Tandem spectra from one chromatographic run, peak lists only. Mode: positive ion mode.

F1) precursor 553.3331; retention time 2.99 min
{326.197, 10000} {229.138, 8140} {200.120, 2573} {327.200, 2140}
{230.141, 1222} {228.117, 629} {70.029, 447} {195.093, 435}
{155.094, 415} {126.028, 385} {183.092, 379} {86.063, 317}
{201.123, 311} {325.177, 293} {328.203, 232} {141.077, 216}
{167.095, 172} {183.128, 151} {98.029, 126}

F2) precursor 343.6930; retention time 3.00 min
{214.112, 10000} {229.138, 5542} {70.029, 5142} {169.086, 4661}
{197.084, 3660} {112.058, 2487} {186.115, 2212} {155.058, 2109}
{311.171, 1992} {157.085, 1656} {217.116, 1483} {142.072, 1261}
{127.060, 1149} {120.053, 1076} {215.115, 983} {154.074, 789}
{183.129, 664} {310.188, 652} {230.141, 634} {140.056, 619}
{274.142, 536} {294.144, 520} {170.089, 462} {198.086, 400}
{115.058, 371} {295.176, 325} {71.033, 319} {152.058, 309}

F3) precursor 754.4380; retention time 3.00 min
{426.255, 10000} {313.165, 9585} {156.115, 5552} {230.097, 4973}
{244.114, 4529} {525.326, 4307} {245.100, 3027} {229.138, 2632}
{427.257, 2462} {440.245, 2302} {285.168, 2046} {314.167, 1991}
{526.329, 1689} {212.085, 1213} {329.174, 800} {227.086, 794}
{489.231, 767} {326.197, 764} {211.125, 679} {157.118, 667}
{217.115, 622} {147.053, 602} {686.402, 598} {751.371, 592}
{441.243, 585} {226.103, 584} {199.123, 576} {86.064, 571}

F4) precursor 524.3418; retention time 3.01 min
{169.112, 10000} {197.109, 6660} {185.145, 2284} {213.142, 2222}
{116.042, 1742} {310.201, 1499} {312.181, 1450} {215.121, 1364}
{170.115, 1107} {70.029, 1033} {198.112, 905} {211.126, 636}
{86.064, 599} {136.050, 525} {120.053, 447} {233.112, 417}
{229.138, 399} {217.117, 394} {183.129, 386} {173.106, 381}
{311.205, 365} {214.145, 356} {245.111, 326} {313.184, 325}
{186.147, 324} {72.046, 321} {201.104, 320} {261.109, 287}

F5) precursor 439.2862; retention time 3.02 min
{183.129, 10000} {211.126, 8530} {229.138, 2478} {70.029, 1978}
{116.042, 1853} {184.132, 1405} {86.064, 1372} {212.129, 1302}
{326.197, 1226} {324.218, 1023} {98.029, 483} {439.286, 482}
{126.028, 421} {230.141, 344} {327.200, 269} {325.221, 193}
{255.156, 161} {167.132, 158} {185.142, 155} {155.130, 155}
{213.135, 116} {394.186, 110} {117.046, 110} {296.222, 106}

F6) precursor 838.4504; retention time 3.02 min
{594.324, 10000} {838.450, 8174} {365.210, 6646} {337.214, 5933}
{595.327, 3503} {230.097, 3408} {609.340, 2695} {366.213, 1426}
{252.120, 1318} {245.113, 1300} {183.129, 1140} {610.343, 1070}
{338.217, 1059} {577.298, 900} {155.058, 859} {217.116, 815}
{581.344, 763} {596.331, 729} {741.395, 703} {440.245, 603}
{399.197, 552} {512.285, 428} {462.268, 398} {231.100, 388}
{240.155, 343} {821.425, 337} {428.209, 321} {578.299, 296}

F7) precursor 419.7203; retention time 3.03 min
{230.097, 10000} {155.058, 5737} {337.214, 5190} {183.129, 4719}
{217.116, 3530} {70.029, 2881} {252.119, 2698} {213.069, 2642}
{245.113, 2367} {399.196, 2161} {365.210, 1995} {240.155, 1700}
{133.034, 1224} {338.217, 1145} {231.100, 1085} {127.060, 647}
{218.119, 645} {400.199, 631} {184.131, 626} {120.053, 583}
{371.199, 561} {302.139, 540} {156.061, 469} {366.213, 441}
{246.116, 439} {253.122, 410} {211.126, 409} {285.183, 374}

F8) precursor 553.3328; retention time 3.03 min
{326.197, 10000} {229.138, 8306} {200.120, 2339} {327.200, 2072}
{230.141, 1176} {70.030, 646} {228.117, 586} {155.094, 471}
{126.028, 410} {201.107, 380} {86.064, 373} {195.094, 372}
{183.092, 364} {201.120, 342} {325.177, 260} {328.202, 235}
{141.077, 233} {183.129, 222} {215.121, 171} {437.731, 164}
{167.096, 160} {211.126, 147} {213.105, 142} {98.029, 128}
{231.143, 112} {458.246, 108}

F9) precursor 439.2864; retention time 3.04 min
{183.129, 10000} {211.126, 7993} {229.138, 2046} {70.030, 2039}
{116.042, 2015} {86.064, 1425} {184.132, 1317} {212.129, 1163}
{326.197, 927} {324.218, 876} {98.029, 495} {126.028, 468}
{439.286, 398} {230.141, 294} {327.199, 221} {185.142, 204}
{155.130, 174} {213.136, 169} {325.220, 166} {255.155, 134}
{71.033, 130} {87.067, 120} {167.132, 118}

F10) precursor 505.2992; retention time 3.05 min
{229.138, 10000} {136.050, 3235} {230.141, 1533} {249.145, 1333}
{70.029, 972} {183.128, 613} {86.063, 476} {137.053, 339}
{250.148, 250} {231.143, 137} {277.141, 120}

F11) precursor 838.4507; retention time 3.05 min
{594.325, 10000} {365.210, 7334} {838.450, 7124} {337.214, 6870}
{230.097, 3904} {595.326, 3418} {609.339, 2727} {284.112, 2079}
{428.209, 1875} {366.212, 1764} {643.330, 1761} {397.201, 1658}
{252.120, 1598} {183.129, 1532} {245.113, 1500} {338.217, 1436}
{155.058, 1141} {217.115, 1018} {610.344, 976} {496.272, 881}
{577.298, 874} {229.138, 872} {440.246, 865} {581.342, 862}
{741.393, 731} {244.113, 653} {596.327, 637} {399.195, 572}

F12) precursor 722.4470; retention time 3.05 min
{244.114, 10000} {142.097, 4280} {283.189, 3967} {360.182, 2834}
{255.192, 1971} {440.244, 1926} {479.318, 1750} {245.116, 1270}
{147.052, 1026} {169.111, 908} {380.247, 882} {263.125, 831}
{284.192, 720} {480.320, 650} {361.186, 634} {441.248, 582}
{215.121, 507} {229.139, 499} {183.128, 475} {211.127, 474}
{197.110, 453} {227.087, 418} {120.053, 364} {230.098, 341}
{70.030, 337} {143.100, 334} {722.444, 330} {256.195, 314}

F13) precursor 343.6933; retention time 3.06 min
{214.112, 10000} {70.029, 5259} {229.138, 5205} {197.084, 4409}
{169.087, 4253} {112.058, 2737} {155.058, 2465} {186.114, 2062}
{311.172, 2052} {157.085, 1993} {217.116, 1670} {120.053, 1453}
{127.060, 1417} {215.115, 1372} {142.072, 1010} {116.042, 906}
{274.141, 895} {110.042, 825} {294.146, 818} {154.073, 792}
{152.057, 714} {183.127, 659} {249.122, 525} {140.057, 510}
{310.188, 497} {230.143, 482} {170.089, 478} {113.043, 425}

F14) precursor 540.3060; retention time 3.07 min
{215.121, 10000} {200.120, 6567} {308.186, 1409} {216.124, 1328}
{155.094, 1204} {228.117, 1198} {537.301, 1122} {183.092, 1078}
{409.238, 1066} {86.063, 836} {70.030, 820} {391.226, 787}
{201.122, 781} {316.176, 746} {141.077, 626} {211.126, 571}
{183.129, 549} {426.265, 471} {312.181, 457} {195.093, 451}
{230.097, 408} {417.734, 373} {519.290, 354} {169.112, 338}
{440.247, 331} {538.303, 331} {309.188, 318} {294.169, 301}

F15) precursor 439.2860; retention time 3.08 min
{183.128, 10000} {211.126, 8027} {229.139, 4209} {70.029, 2720}
{185.144, 2367} {116.042, 2257} {86.064, 2190} {326.198, 1924}
{184.131, 1415} {213.142, 1197} {212.128, 1107} {324.218, 867}
{120.052, 803} {136.050, 719} {126.027, 598} {169.111, 583}
{110.042, 532} {230.141, 500} {327.200, 443} {197.108, 439}
{226.102, 432} {439.283, 426} {98.029, 374} {72.046, 324}
{244.113, 278} {87.067, 265} {325.219, 214} {84.047, 213}

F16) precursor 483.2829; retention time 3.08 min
{215.121, 10000} {183.128, 1932} {211.126, 1785} {216.124, 1660}
{70.030, 1555} {308.186, 1411} {409.238, 1059} {391.226, 712}
{86.063, 627} {169.111, 523} {230.097, 515} {294.169, 487}
{316.176, 486} {195.094, 432} {312.181, 418} {126.028, 416}
{426.266, 407} {440.244, 387} {212.128, 382} {212.086, 346}
{421.276, 342} {98.029, 287} {101.039, 286} {171.091, 274}
{417.734, 264} {120.053, 261} {392.231, 260} {84.011, 253}

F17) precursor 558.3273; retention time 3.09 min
{263.125, 10000} {360.183, 8921} {361.186, 2313} {264.128, 1849}
{70.029, 900} {171.128, 809} {126.028, 604} {195.093, 526}
{199.125, 440} {362.189, 294} {167.096, 257} {166.064, 241}
{98.029, 234} {265.130, 184} {72.045, 150} {213.105, 140}
{229.138, 120} {120.053, 115} {206.099, 100}

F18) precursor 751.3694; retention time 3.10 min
{489.231, 10000} {751.368, 8169} {263.125, 7935} {326.161, 5708}
{261.109, 5024} {233.112, 3213} {490.234, 2949} {197.109, 2864}
{360.183, 2766} {166.064, 2693} {169.111, 2203} {461.235, 1940}
{136.050, 1556} {209.074, 1450} {264.128, 1403} {392.175, 1344}
{588.301, 1103} {327.163, 1061} {342.172, 1049} {374.164, 997}
{262.113, 839} {70.029, 815} {361.187, 721} {462.238, 622}
{181.076, 589} {491.238, 547} {234.115, 525} {343.184, 515}

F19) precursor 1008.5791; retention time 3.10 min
{779.469, 10000} {680.400, 7007} {1008.579, 6782} {780.473, 4600}
{567.313, 3625} {681.403, 2386} {468.241, 2250} {581.329, 1753}
{339.193, 1613} {230.097, 1189} {226.102, 1173} {652.403, 1105}
{438.266, 1104} {781.475, 1085} {568.316, 1058} {325.177, 981}
{751.475, 937} {682.405, 580} {469.244, 506} {582.331, 499}
{197.109, 463} {329.172, 444} {752.479, 410} {539.319, 399}
{666.383, 386} {653.405, 384} {410.270, 361} {455.281, 302}

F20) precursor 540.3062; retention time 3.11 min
{215.121, 10000} {200.120, 4634} {201.105, 1433} {308.186, 1299}
{216.124, 1240} {537.301, 1206} {409.237, 980} {70.030, 929}
{183.093, 850} {228.118, 839} {155.094, 809} {316.175, 797}
{86.064, 768} {156.115, 698} {183.129, 646} {211.126, 616}
{391.227, 614} {195.094, 488} {426.264, 483} {417.733, 458}
{310.144, 457} {141.077, 453} {230.097, 407} {538.305, 363}
{312.182, 351} {229.138, 345} {519.290, 322} {169.111, 314}

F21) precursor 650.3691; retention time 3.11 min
{230.097, 10000} {231.100, 1287} {468.241, 1149} {213.069, 1026}
{244.114, 970} {226.103, 936} {581.329, 662} {326.197, 587}
{391.227, 565} {339.194, 554} {70.030, 542} {292.155, 530}
{133.035, 480} {129.076, 441} {329.172, 436} {211.127, 389}
{183.129, 384} {440.247, 318} {469.245, 317} {229.137, 312}
{197.109, 293} {215.122, 285} {116.042, 241} {243.121, 235}
{256.152, 234} {567.314, 230} {582.329, 226} {86.063, 216}

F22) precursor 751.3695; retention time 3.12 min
{489.231, 10000} {263.125, 9014} {751.369, 7471} {326.161, 6499}
{261.110, 5889} {233.112, 3682} {197.110, 3394} {360.184, 3276}
{169.112, 3269} {166.064, 3218} {490.234, 3057} {136.050, 2307}
{461.236, 2158} {209.074, 1833} {343.187, 1561} {264.129, 1514}
{392.175, 1284} {342.173, 1276} {327.165, 1273} {374.163, 1118}
{70.030, 1028} {262.113, 980} {588.301, 955} {181.076, 914}
{361.187, 835} {120.053, 687} {234.116, 644} {491.238, 617}

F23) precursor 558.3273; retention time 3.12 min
{360.183, 10000} {263.125, 9692} {206.099, 4253} {361.186, 2527}
{264.128, 1823} {229.138, 1581} {70.029, 816} {171.128, 738}
{195.093, 566} {126.028, 535} {199.125, 525} {305.175, 518}
{207.102, 377} {362.189, 309} {167.096, 289} {230.142, 226}
{98.029, 207} {135.042, 190} {166.065, 188} {327.200, 159}
{265.131, 148} {120.053, 148} {213.106, 148} {197.109, 139}
{72.046, 122} {183.128, 113} {333.171, 110} {172.131, 108}

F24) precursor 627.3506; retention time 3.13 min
{383.222, 10000} {229.138, 9082} {286.164, 3975} {384.225, 2496}
{155.058, 2446} {217.116, 2240} {245.113, 1664} {627.350, 1598}
{230.141, 1296} {530.296, 917} {287.167, 731} {337.214, 648}
{70.029, 588} {252.119, 554} {127.060, 537} {270.132, 497}
{399.196, 467} {183.128, 457} {218.119, 394} {531.298, 343}
{246.116, 327} {365.210, 322} {385.227, 268} {120.053, 252}
{240.154, 240} {624.034, 223} {302.138, 215} {156.061, 192}

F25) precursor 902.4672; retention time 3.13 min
{440.245, 10000} {229.138, 8525} {212.085, 4036} {350.126, 2795}
{902.466, 2693} {441.248, 2561} {435.219, 1541} {463.215, 1179}
{674.315, 1085} {230.141, 1033} {332.114, 783} {343.189, 717}
{120.053, 606} {184.088, 599} {351.129, 560} {423.219, 534}
{447.183, 494} {442.251, 481} {213.088, 463} {560.270, 427}
{675.319, 399} {309.140, 389} {167.059, 356} {436.221, 352}
{326.163, 293} {561.230, 293} {657.291, 289} {428.208, 273}

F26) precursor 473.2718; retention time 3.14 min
{229.138, 10000} {217.116, 3328} {230.141, 1621} {70.029, 1598}
{120.053, 922} {245.112, 773} {218.119, 649} {183.129, 570}
{376.215, 436} {246.116, 157} {377.217, 123} {155.058, 110}
{86.064, 109} {71.033, 108} {231.143, 106}

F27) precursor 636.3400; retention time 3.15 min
{233.112, 10000} {261.109, 6885} {376.179, 3145} {279.121, 1886}
{234.116, 1676} {120.053, 1416} {262.112, 1283} {233.149, 1271}
{261.146, 1180} {116.042, 1008} {136.050, 883} {377.183, 850}
{70.030, 679} {358.204, 659} {211.126, 359} {280.125, 343}
{262.149, 321} {234.152, 298} {183.129, 260} {86.064, 206}
{489.267, 187} {493.277, 185} {521.273, 181} {359.208, 169}
{379.194, 162} {374.199, 153} {408.186, 151} {351.198, 145}

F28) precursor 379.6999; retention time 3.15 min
{217.116, 10000} {245.113, 5557} {227.086, 4412} {199.089, 3398}
{70.030, 2942} {268.152, 2754} {143.093, 2654} {344.173, 2407}
{229.102, 2294} {171.091, 2238} {118.058, 2098} {72.045, 1987}
{120.053, 1790} {183.092, 1532} {218.120, 1508} {169.075, 1396}
{169.112, 1016} {326.162, 970} {141.078, 963} {102.024, 905}
{197.109, 840} {246.116, 775} {316.155, 725} {84.011, 623}
{374.163, 538} {273.146, 507} {228.090, 486} {194.104, 483}

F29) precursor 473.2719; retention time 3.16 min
{229.138, 10000} {217.116, 3774} {70.029, 2157} {230.142, 1550}
{120.053, 1261} {183.128, 950} {245.113, 852} {218.119, 637}
{376.216, 288} {86.064, 263} {246.116, 242} {231.145, 219}
{211.126, 197} {263.126, 197} {116.043, 196} {199.067, 193}
{132.075, 142} {71.033, 139} {155.058, 126} {110.042, 117}

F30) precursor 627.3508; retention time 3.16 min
{229.138, 10000} {383.222, 9409} {286.164, 4065} {217.116, 2900}
{155.058, 2639} {384.225, 2421} {245.113, 2120} {627.350, 1470}
{230.141, 1268} {360.182, 917} {70.030, 898} {218.120, 876}
{337.215, 870} {530.294, 860} {263.125, 709} {287.166, 673}
{246.116, 666} {127.060, 621} {183.128, 591} {120.053, 580}
{624.034, 540} {399.197, 533} {270.132, 530} {252.119, 501}
{365.210, 411} {527.796, 393} {531.298, 349} {215.121, 348}

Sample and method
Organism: Staphylococcus sp.
Acquired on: impact HD
Sample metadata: setting: human skin isolate; extract: SPE HLB, 100% MeOH elution; medium: TSB; material: culture extract of skin isolate
Project: Human Skin Microbiome Isolates
Repository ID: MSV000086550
